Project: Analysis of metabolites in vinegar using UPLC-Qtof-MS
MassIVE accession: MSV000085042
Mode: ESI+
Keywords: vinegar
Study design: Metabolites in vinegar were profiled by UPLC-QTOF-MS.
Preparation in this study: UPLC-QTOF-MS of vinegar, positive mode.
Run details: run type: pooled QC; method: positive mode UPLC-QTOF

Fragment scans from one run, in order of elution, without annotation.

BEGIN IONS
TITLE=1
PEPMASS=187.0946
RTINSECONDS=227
46.0688 8
56.9612 7
81.0436 100
82.0664 4
85.0243 11
88.0212 10
97.0603 9
98.0086 7
109.0365 5
110.0600 10
142.0855 14
END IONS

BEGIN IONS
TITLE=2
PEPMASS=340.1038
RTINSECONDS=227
46.0648 14
102.0929 5
256.2607 38
274.2749 100
END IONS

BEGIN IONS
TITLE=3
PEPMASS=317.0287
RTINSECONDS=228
74.0694 39
200.9258 9
268.0121 4
268.0351 4
283.0465 18
284.0455 100
END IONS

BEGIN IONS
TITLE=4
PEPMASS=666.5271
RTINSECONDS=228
46.0630 80
184.0671 10
549.4391 72
567.4305 100
585.4617 37
603.4618 38
END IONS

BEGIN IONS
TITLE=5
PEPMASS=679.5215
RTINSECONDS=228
59.0584 83
112.0536 10
184.0699 100
585.4481 95
END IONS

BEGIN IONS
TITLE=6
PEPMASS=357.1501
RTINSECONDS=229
95.0219 5
112.0488 100
114.0652 18
134.0309 17
281.0398 6
END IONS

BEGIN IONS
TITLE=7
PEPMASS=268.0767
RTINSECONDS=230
46.0640 3
59.0480 24
81.0413 8
85.0684 12
110.0703 19
127.0961 30
134.0328 100
138.0486 21
152.0529 22
END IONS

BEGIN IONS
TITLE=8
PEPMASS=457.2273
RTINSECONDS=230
120.9665 4
121.1095 16
149.1298 2
155.0088 4
195.0014 11
337.2730 100
342.3162 15
359.2510 3
359.2696 17
377.2633 3
439.1996 19
END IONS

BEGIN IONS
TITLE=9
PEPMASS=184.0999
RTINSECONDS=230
81.0534 6
82.9966 100
98.0951 6
100.0387 2
101.0083 14
111.0026 67
123.0783 9
138.1022 18
END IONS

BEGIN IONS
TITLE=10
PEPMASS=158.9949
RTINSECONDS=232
58.0648 9
59.0502 4
68.0468 4
71.0478 2
72.0484 6
81.0736 11
82.0506 49
84.0485 5
95.0591 100
98.0456 10
98.9723 33
100.0696 2
111.0529 55
112.0604 8
141.0694 6
END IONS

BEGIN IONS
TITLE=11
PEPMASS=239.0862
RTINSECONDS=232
70.0648 3
120.0792 100
123.0874 12
151.0526 13
155.0868 14
221.1627 16
END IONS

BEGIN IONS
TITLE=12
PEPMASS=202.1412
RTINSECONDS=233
91.0522 9
117.0549 4
118.0642 48
119.0715 67
139.0072 2
143.0066 3
156.0373 100
END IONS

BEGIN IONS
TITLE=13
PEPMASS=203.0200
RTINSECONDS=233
56.9657 16
61.9286 2
70.0659 2
77.0373 10
82.9972 37
91.0515 14
98.9734 20
101.0085 17
101.9688 3
104.0514 6
111.0008 26
117.0638 15
118.0655 25
119.0725 91
120.0755 68
143.0898 10
154.0371 10
156.0372 58
157.0411 100
157.0733 14
END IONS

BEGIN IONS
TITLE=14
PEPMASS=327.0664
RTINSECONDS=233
59.0588 3
98.9822 100
112.0485 13
153.0015 6
175.0857 11
180.0113 17
181.0085 9
183.9634 5
191.0048 7
194.1011 98
195.0964 7
195.1076 44
223.0165 33
251.0444 3
267.0485 17
285.0584 3
END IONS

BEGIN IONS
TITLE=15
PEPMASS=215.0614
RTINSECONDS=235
54.9846 5
74.0960 4
91.0526 17
98.9765 11
113.0172 3
118.0639 31
119.0735 34
154.0396 100
169.0587 4
169.0715 4
END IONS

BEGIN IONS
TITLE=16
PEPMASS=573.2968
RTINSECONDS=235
155.0102 13
313.2764 100
393.2403 5
END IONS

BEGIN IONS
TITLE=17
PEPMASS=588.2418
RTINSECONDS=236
107.0478 2
133.0632 21
147.0852 3
155.0089 9
237.2207 3
239.1102 4
255.0633 7
265.1193 10
311.2592 100
335.0845 3
359.1617 17
399.2544 2
535.2678 11
553.2772 4
END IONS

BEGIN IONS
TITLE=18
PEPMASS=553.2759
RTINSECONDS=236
135.1147 7
155.0102 52
184.0768 4
204.0849 4
237.2282 9
311.2540 100
317.0665 28
391.2202 6
535.2549 20
END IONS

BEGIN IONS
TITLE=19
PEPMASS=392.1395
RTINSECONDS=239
91.0517 11
115.0587 17
117.0704 12
118.0653 100
120.0806 6
125.0910 8
142.0648 21
143.0710 55
144.0862 11
146.0598 45
149.0208 18
150.0277 22
170.0607 3
182.0034 9
188.0513 21
228.0108 50
244.0233 13
249.0624 12
END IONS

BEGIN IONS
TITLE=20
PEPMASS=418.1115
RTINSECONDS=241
125.0172 22
140.0222 5
180.0353 8
212.0704 57
256.0592 100
256.0699 38
357.1075 37
359.1210 33
END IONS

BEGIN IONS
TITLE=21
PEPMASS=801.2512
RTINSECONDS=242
456.3385 100
765.2675 26
783.2341 79
END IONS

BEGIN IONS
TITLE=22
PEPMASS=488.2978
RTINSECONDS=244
60.0768 5
188.0817 7
277.2135 8
379.2424 6
456.3171 35
456.3422 57
488.3040 100
END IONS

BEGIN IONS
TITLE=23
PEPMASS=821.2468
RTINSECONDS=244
560.9948 2
613.0222 3
801.2341 3
801.2582 1
801.2817 8
804.2733 12
821.2413 100
END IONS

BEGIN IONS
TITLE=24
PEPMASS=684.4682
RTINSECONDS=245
221.0891 2
282.0549 10
341.0207 5
355.0713 9
429.0864 19
429.1196 1
490.4248 3
508.4129 2
508.4386 11
684.4738 100
END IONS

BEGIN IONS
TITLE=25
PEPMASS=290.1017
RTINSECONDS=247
56.9636 10
98.9751 100
110.9778 2
124.0781 10
128.0825 2
128.9856 2
132.1021 15
140.0356 3
152.0320 5
152.0511 27
153.0224 16
170.0465 36
188.0546 18
213.0514 26
230.0639 17
END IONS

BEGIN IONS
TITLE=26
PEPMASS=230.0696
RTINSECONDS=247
56.9625 13
70.0623 4
71.9508 3
82.0644 4
84.9599 4
85.0294 4
86.0951 14
98.9744 100
99.0944 6
100.9892 5
124.0327 7
132.1012 36
142.0494 5
152.0363 9
153.0219 6
170.0522 5
END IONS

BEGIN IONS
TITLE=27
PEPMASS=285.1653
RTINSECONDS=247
86.0973 4
130.0617 5
135.0311 7
136.0303 12
152.0562 59
153.0586 100
154.0830 4
END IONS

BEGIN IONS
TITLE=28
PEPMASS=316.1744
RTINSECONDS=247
85.0263 6
85.0319 2
98.9748 4
109.0607 2
114.0604 3
123.0746 4
127.0820 3
137.0593 12
144.1064 4
155.0683 7
174.0395 48
211.0930 20
239.0901 11
250.9815 9
257.0996 4
267.0148 14
267.0309 2
282.0473 5
283.0485 100
306.1956 6
316.1747 10
END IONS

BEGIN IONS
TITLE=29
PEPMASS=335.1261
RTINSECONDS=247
67.9795 8
70.0620 3
114.0679 10
118.0880 10
147.0116 20
176.0388 12
204.0342 100
END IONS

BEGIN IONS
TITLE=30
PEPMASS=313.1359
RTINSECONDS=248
112.0825 8
151.0791 9
170.0460 41
193.0950 100
207.1092 10
277.1166 15
313.1400 19
END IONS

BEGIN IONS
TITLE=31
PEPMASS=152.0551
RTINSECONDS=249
42.9034 5
58.0642 57
59.0736 14
107.0735 18
110.0344 37
124.0413 4
135.0324 100
END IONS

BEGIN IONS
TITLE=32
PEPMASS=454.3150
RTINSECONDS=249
85.0282 3
95.0808 1
97.1046 2
135.1169 4
155.0096 4
265.2567 2
275.1908 5
275.2065 8
279.1504 13
339.2747 4
454.3149 100
END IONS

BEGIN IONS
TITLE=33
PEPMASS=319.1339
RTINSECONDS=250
158.1175 100
261.1277 21
282.0488 2
319.1354 63
END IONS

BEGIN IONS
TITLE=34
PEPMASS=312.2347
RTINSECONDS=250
112.0866 11
150.0510 9
155.1272 100
158.1165 62
159.1174 10
170.0479 22
199.1454 11
268.1237 4
END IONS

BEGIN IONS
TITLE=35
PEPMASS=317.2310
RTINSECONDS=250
158.1173 100
159.1188 15
160.1209 16
END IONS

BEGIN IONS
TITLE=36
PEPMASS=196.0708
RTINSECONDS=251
69.9572 5
74.0047 5
98.0964 24
113.9489 16
136.1079 7
180.0972 100
196.0730 50
END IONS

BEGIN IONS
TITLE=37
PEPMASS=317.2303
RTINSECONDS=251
112.0865 5
158.1157 100
159.1189 91
160.1225 80
257.0938 3
268.0275 4
284.0468 6
END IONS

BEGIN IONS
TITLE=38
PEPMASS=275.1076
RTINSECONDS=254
98.9786 3
99.0919 3
118.0849 13
155.0563 8
158.1172 98
217.1053 7
275.1085 100
END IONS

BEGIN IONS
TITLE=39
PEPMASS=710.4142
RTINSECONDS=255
89.0568 6
103.0361 6
131.0682 2
133.0861 10
147.0590 4
177.1117 12
191.0891 3
191.0981 2
235.1144 4
265.1693 6
279.1394 4
309.1945 6
323.1645 3
353.2152 3
397.2360 7
647.3890 2
649.3522 4
671.3460 4
671.3733 4
675.3964 3
693.3839 74
710.4229 100
END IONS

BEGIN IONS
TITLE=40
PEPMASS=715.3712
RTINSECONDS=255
103.0371 2
177.1133 6
693.3773 72
693.4019 36
710.4066 100
710.4421 36
715.3712 97
END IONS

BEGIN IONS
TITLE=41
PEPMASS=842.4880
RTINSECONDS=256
103.0385 1
133.0818 1
133.0925 1
177.1101 1
207.1268 1
221.1408 1
323.1690 2
781.4248 2
781.4473 3
798.4373 8
798.4683 6
798.4952 1
825.4340 5
825.4750 17
825.5085 10
842.4987 100
END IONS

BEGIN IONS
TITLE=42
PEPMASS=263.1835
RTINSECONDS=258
96.0774 9
101.0074 15
104.1039 5
118.0839 21
119.0874 13
120.0898 18
120.1084 3
140.0680 83
143.0167 7
143.0582 6
144.1017 83
145.1041 67
146.1055 100
END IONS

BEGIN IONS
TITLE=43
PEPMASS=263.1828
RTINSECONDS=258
118.0852 22
144.1019 100
145.1049 6
146.1062 12
END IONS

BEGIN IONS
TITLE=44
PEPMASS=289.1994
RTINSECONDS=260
118.0879 2
130.0497 11
144.1004 86
145.1040 100
146.0242 3
146.1071 84
END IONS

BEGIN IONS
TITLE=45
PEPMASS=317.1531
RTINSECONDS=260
118.0851 83
140.0612 21
144.1028 4
166.0810 9
200.0757 100
283.0578 12
284.0381 12
284.0567 70
END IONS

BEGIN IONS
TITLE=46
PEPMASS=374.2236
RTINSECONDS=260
118.0844 20
140.0662 100
166.0818 4
216.0511 8
235.1730 2
257.1484 22
END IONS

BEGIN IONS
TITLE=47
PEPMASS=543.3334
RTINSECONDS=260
140.0662 9
144.1010 44
166.0823 3
257.1454 17
261.1816 5
283.1643 100
287.1963 5
309.1744 34
END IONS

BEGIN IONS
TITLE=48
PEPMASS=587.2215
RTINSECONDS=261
118.0861 4
144.1036 26
147.0428 16
177.0529 74
235.1385 23
261.1290 2
265.1541 11
411.1956 59
441.1944 100
467.1750 3
END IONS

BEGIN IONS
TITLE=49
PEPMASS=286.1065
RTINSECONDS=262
70.0645 8
84.0797 2
112.0867 13
119.0704 4
130.0975 11
144.1014 100
145.1062 5
156.0418 6
158.1159 5
223.0726 3
227.0694 3
END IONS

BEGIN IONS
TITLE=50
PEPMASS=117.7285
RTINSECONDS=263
58.0649 100
59.0727 23
END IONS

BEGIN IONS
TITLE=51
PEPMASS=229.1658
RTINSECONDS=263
84.0411 4
85.0789 13
97.0421 19
118.0865 62
144.1037 100
145.1044 80
158.1066 6
158.1207 6
183.0896 10
END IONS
